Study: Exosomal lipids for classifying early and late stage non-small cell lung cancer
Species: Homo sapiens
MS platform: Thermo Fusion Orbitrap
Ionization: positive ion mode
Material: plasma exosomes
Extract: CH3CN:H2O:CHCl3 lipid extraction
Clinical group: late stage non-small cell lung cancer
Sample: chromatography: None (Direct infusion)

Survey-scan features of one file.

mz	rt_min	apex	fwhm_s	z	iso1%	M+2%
686.200	7.65	4.3e4	59	-	-	-
467.301	7.65	3.9e4	27	-	-	-
517.305	7.74	5.7e4	377	-	-	-
267.195	7.74	5.4e4	86	-	-	-
565.450	7.74	5.4e4	199	-	-	-
739.737	7.74	5.4e4	92	-	-	-
836.616	7.74	5.2e4	54	-	-	-
610.489	7.74	5.2e4	59	-	-	-
372.231	7.74	5.1e4	86	-	-	-
654.515	7.74	4.7e4	81	-	-	-
566.463	7.74	4.4e4	48	-	-	-
835.604	7.74	4.4e4	32	-	-	-
200.201	7.92	4.8e4	183	-	-	-
760.219	7.92	4.6e4	54	-	-	-
628.859	8.01	7.1e4	140	-	-	-
460.924	8.01	5.6e4	135	-	-	-
528.912	8.01	5.1e4	54	-	-	-
496.304	8.01	4.6e4	27	-	-	-
689.563	8.01	4.6e4	65	-	-	-
653.503	8.01	4.5e4	54	-	-	-
295.190	8.10	5.0e4	167	-	-	-
268.191	8.10	4.2e4	70	-	-	-
465.143	8.19	6.2e4	296	-	-	-
676.864	8.19	4.9e4	38	-	-	-
497.343	8.19	3.2e4	48	-	-	-
852.802	8.28	1.1e5	92	-	-	-
870.755	8.28	4.8e4	59	-	-	-
635.880	8.28	3.9e4	32	-	-	-
626.844	8.37	5.1e4	97	-	-	-
227.128	8.64	5.2e4	92	-	-	-
585.428	8.64	4.1e4	65	-	-	-
906.849	8.82	4.4e4	59	-	-	-
876.802	8.99	4.1e5	92	-	-	-
904.832	8.99	8.5e4	49	-	-	-
899.774	8.99	6.0e4	75	-	-	-
299.306	8.99	5.3e4	27	-	-	-
670.510	8.99	5.1e4	70	-	-	-
498.804	8.99	5.1e4	81	-	-	-
627.612	8.99	4.5e4	75	-	-	-
785.653	8.99	4.4e4	43	-	-	-
416.228	8.99	3.5e4	49	-	-	-
698.255	9.08	1.0e5	38	-	-	-
499.905	9.08	5.3e4	140	-	-	-
181.122	9.08	4.1e4	54	-	-	-
739.650	9.08	4.0e4	54	-	-	-
1210.810	9.08	3.8e4	59	-	-	-
836.617	9.08	3.8e4	54	-	-	-
204.084	9.53	4.8e4	43	-	-	-
828.809	9.53	4.2e4	81	-	-	-
823.758	9.53	4.1e4	22	-	-	-
695.499	9.53	4.0e4	27	-	-	-
207.138	9.62	3.4e4	32	-	-	-
640.833	9.71	4.9e4	108	-	-	-
354.895	9.71	3.9e4	38	-	-	-
368.883	9.71	3.6e4	27	-	-	-
689.564	9.71	3.2e4	32	-	-	-
431.917	9.80	3.9e4	59	-	-	-
422.882	9.89	5.5e4	135	-	-	-
696.847	10.07	3.9e4	75	-	-	-
517.305	10.16	4.6e4	32	-	-	-
